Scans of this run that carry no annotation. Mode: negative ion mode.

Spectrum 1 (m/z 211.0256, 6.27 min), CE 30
mz[124.0181]=100

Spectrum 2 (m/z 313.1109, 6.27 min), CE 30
mz[58.0304]=2 mz[60.9939]=2 mz[72.9924]=2 mz[109.0343]=1 mz[109.0414]=8 mz[121.0417]=4 mz[127.0507]=56 mz[128.0374]=6 mz[145.0632]=100 mz[150.0183]=2 mz[167.0419]=5 mz[167.0490]=3 mz[188.9353]=3 mz[272.9965]=2

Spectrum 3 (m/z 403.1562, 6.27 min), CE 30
mz[59.0116]=7 mz[114.0192]=5 mz[127.0515]=5 mz[258.1217]=100 mz[288.1272]=47 mz[385.1633]=18

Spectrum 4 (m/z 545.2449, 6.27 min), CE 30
mz[161.0439]=12 mz[203.1025]=100

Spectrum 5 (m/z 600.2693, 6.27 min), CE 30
mz[258.1486]=32 mz[258.1797]=14 mz[556.2952]=100

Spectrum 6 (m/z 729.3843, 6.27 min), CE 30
mz[711.3520]=100

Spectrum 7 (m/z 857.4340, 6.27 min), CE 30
mz[145.0558]=100

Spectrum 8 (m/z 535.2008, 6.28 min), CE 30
mz[128.0365]=26 mz[225.0008]=10 mz[275.1016]=100 mz[275.1326]=17 mz[386.1319]=7 mz[491.2228]=37 mz[517.2011]=23 mz[535.2012]=97

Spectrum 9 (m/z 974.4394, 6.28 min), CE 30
mz[145.0673]=20 mz[852.4185]=27 mz[940.4694]=35 mz[974.4266]=100

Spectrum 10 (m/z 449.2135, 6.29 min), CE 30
mz[127.0466]=21 mz[128.0370]=73 mz[145.0675]=9 mz[147.0442]=14 mz[164.0717]=77 mz[173.0998]=25 mz[242.1095]=53 mz[275.0906]=31 mz[275.1049]=19 mz[284.1293]=83 mz[345.1932]=35 mz[431.2017]=78 mz[449.2104]=100

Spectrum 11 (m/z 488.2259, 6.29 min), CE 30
mz[114.0310]=2 mz[127.0521]=5 mz[128.0546]=3 mz[143.0333]=2 mz[145.0613]=100 mz[146.0653]=49 mz[161.0412]=6 mz[162.0490]=3 mz[180.0595]=3 mz[221.0629]=6 mz[222.0707]=4 mz[223.1116]=3 mz[444.1792]=11 mz[444.2060]=2

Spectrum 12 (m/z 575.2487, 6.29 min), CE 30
mz[127.0538]=2 mz[384.1880]=13 mz[385.1478]=3 mz[557.2120]=2 mz[557.2243]=3 mz[557.2496]=23 mz[575.2512]=100

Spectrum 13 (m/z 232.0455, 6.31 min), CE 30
mz[70.0330]=69 mz[147.0544]=100

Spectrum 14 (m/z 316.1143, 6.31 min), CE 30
mz[59.0160]=65 mz[61.9896]=3 mz[78.9584]=31 mz[130.0538]=19 mz[148.0687]=24 mz[152.9971]=32 mz[168.0435]=100 mz[242.0785]=79

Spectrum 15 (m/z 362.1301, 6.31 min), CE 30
mz[130.0597]=100 mz[144.0755]=70 mz[213.1011]=85

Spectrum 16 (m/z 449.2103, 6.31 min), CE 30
mz[127.0482]=35 mz[128.0354]=71 mz[164.0757]=100 mz[275.1001]=56 mz[284.1259]=26 mz[284.1409]=26

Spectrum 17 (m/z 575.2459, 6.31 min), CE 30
mz[384.1834]=24 mz[557.2285]=29 mz[557.2496]=22 mz[575.2496]=100

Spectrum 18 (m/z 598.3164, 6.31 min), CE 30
mz[568.3068]=11 mz[598.3207]=100

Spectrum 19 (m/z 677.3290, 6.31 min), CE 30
mz[647.3274]=100

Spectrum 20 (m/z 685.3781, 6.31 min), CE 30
mz[667.3579]=13 mz[685.3721]=100

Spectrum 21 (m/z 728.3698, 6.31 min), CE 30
mz[684.4316]=32 mz[728.3648]=100

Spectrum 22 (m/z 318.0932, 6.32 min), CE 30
mz[59.0154]=9 mz[60.9950]=35 mz[72.0108]=14 mz[78.9585]=45 mz[96.9730]=12 mz[125.0037]=41 mz[131.0511]=14 mz[152.9938]=50 mz[171.0098]=100 mz[197.0176]=45 mz[234.0594]=12

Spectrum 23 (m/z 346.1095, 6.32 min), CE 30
mz[59.0130]=100

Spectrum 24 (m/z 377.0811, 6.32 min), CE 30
mz[59.0145]=21 mz[73.0302]=31 mz[101.0244]=37 mz[188.9363]=100

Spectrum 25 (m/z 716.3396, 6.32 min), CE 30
mz[672.3073]=69 mz[716.3289]=100

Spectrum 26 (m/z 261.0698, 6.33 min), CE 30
mz[71.0158]=34 mz[73.0428]=34 mz[97.0397]=13 mz[115.0536]=100

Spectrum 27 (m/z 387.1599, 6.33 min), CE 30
mz[59.0146]=37 mz[145.0553]=78 mz[146.0411]=39 mz[241.1040]=100

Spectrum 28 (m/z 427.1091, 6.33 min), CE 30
mz[42.9982]=3 mz[59.0148]=3 mz[61.9851]=2 mz[163.0463]=14 mz[303.0866]=12 mz[365.1081]=100

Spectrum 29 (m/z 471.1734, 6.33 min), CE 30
mz[61.9885]=7 mz[85.0271]=12 mz[127.0515]=29 mz[129.0180]=40 mz[145.0632]=100 mz[173.1040]=57 mz[221.0723]=39 mz[365.1050]=100

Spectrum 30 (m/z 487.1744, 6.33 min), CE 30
mz[89.0239]=2 mz[97.0288]=1 mz[101.0239]=2 mz[113.0234]=1 mz[119.0358]=2 mz[127.0494]=5 mz[128.0353]=3 mz[143.0314]=2 mz[145.0614]=100 mz[161.0449]=4 mz[179.0540]=3 mz[221.0618]=2 mz[263.0795]=4 mz[443.2650]=4

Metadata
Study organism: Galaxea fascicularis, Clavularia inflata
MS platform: ABI Sciex 6600 TripleTOF
This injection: treatment: heat stress (33 °C); time: 72 h; method: HILIC, negative mode; material: whole coral holobiont; chromatography: HILIC; ACQUITY UPLC BEH Amide (100 x 2.1mm,1.7um)
Study: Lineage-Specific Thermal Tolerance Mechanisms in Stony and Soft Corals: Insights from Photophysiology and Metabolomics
